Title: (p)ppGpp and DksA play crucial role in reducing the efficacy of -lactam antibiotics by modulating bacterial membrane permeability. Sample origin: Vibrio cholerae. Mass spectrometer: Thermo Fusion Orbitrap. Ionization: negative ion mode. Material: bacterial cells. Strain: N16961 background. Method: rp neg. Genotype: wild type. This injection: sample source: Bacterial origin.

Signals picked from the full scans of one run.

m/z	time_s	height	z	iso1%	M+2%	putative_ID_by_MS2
347.053	70	8.5e4	-	-	-
347.040	70	6.6e4	-	-	-
444.973	70	6.3e4	-	-	-
709.114	70	5.1e4	-	-	-
384.033	70	4.8e4	-	-	-
404.015	70	4.0e4	1	10	29
445.982	70	3.9e4	1	15	31
409.052	70	3.6e4	1	10	-
267.072	72	7.7e4	-	-	-	C9H15O9-
89.024	76	8.6e5	1	3	1
157.012	76	1.2e5	-	-	-
306.077	76	6.1e4	-	-	-
233.947	76	6.0e4	-	-	-
678.096	77	1.3e5	1	24	8
174.041	79	1.8e5	1	6	-
96.960	81	1.0e5	-	-	-
129.019	81	4.6e4	-	-	-
207.002	83	8.5e4	1	8	-
132.868	83	4.8e4	-	-	-
146.923	83	4.1e4	-	-	-
122.025	85	7.0e5	1	6	-	C6H4NO2-
190.012	85	1.6e5	-	-	-	C7H5NNaO4-
192.929	85	5.2e4	-	-	-
117.929	85	5.0e4	1	8	-
362.051	86	5.9e5	1	10	-
147.030	86	3.2e5	1	5	-
129.019	86	6.6e4	-	-	-
129.976	86	4.9e4	-	-	-
190.928	93	1.3e5	-	-	-
156.030	93	5.0e4	-	-	-
243.899	93	4.2e4	-	-	-
191.020	97	2.2e6	1	7	1	Citric acid, C6H8O7 [M-H]-
289.937	97	2.3e5	1	9	-
111.009	97	1.3e5	1	5	-
259.007	97	5.4e4	-	-	-	C7H8NaO9-
267.072	97	4.9e4	1	11	-	C9H15O9-
357.924	97	4.2e4	-	-	-
280.989	97	4.1e4	-	-	-
96.960	102	9.4e4	-	-	-
101.024	102	7.5e4	-	-	-
135.031	104	1.0e6	1	6	-	C5H3N4O-
207.931	104	2.2e5	-	-	-
203.019	104	5.4e4	-	-	-	C6H4N4NaO3-
235.926	106	5.2e5	1	2	-
239.903	106	6.8e4	-	-	-
117.928	106	4.0e4	-	-	-
217.866	106	4.0e4	-	-	-
265.851	106	3.7e4	-	-	-
128.035	108	3.6e5	1	6	-
145.931	108	1.4e5	-	-	-
215.868	108	6.2e4	-	-	-
205.840	108	5.3e4	-	-	-
207.837	108	4.9e4	-	-	-
219.845	108	4.7e4	-	-	-
256.955	109	4.4e4	-	-	-
115.004	116	1.5e6	1	4	-	C4H3O4-
182.991	116	1.4e5	1	6	-
71.014	116	9.1e4	-	-	-
199.981	116	7.4e4	-	-	-
305.932	116	4.7e4	-	-	-
192.929	118	4.2e4	-	-	-
252.916	122	3.9e4	-	-	-
117.928	122	3.8e4	-	-	-
246.017	123	5.7e5	1	8	-
206.973	123	8.5e4	-	-	-
330.061	127	1.6e5	1	11	-	Deoxyadenosine monophosphate, C10H14N5O6P [M-H]-
174.978	129	4.5e4	-	-	-
117.019	131	5.9e6	1	4	1
73.029	131	4.6e5	1	3	-
257.028	131	3.0e5	1	9	-
185.007	131	2.0e5	1	7	-
261.942	131	1.8e5	1	6	-
201.997	131	1.8e5	-	-	-
279.858	131	1.2e5	-	-	-
287.958	131	9.2e4	-	-	-
243.881	131	7.3e4	1	6	15
203.082	131	7.2e4	-	-	-
279.010	131	5.3e4	-	-	-
311.924	131	3.8e4	-	-	-
277.861	132	1.4e5	-	-	-
99.009	132	1.2e5	1	6	-
241.884	132	1.2e5	-	-	-
216.944	132	7.5e4	-	-	-
206.989	132	7.2e4	1	9	-
197.808	132	6.9e4	-	-	-
281.855	132	4.6e4	-	-	-
204.034	132	4.4e4	-	-	-
145.050	134	6.0e4	1	6	-
195.811	134	4.8e4	-	-	-
214.880	136	5.6e4	-	-	-
93.008	138	4.8e4	-	-	-
207.837	139	5.2e4	-	-	-
132.868	139	5.0e4	-	-	-
158.978	141	4.6e4	-	-	-
178.978	143	1.2e5	-	-	-
215.868	143	6.2e4	-	-	-
285.909	146	5.7e4	-	-	-
243.062	148	2.0e5	1	9	-
289.068	150	1.9e5	1	11	-
306.058	150	1.2e5	1	11	-
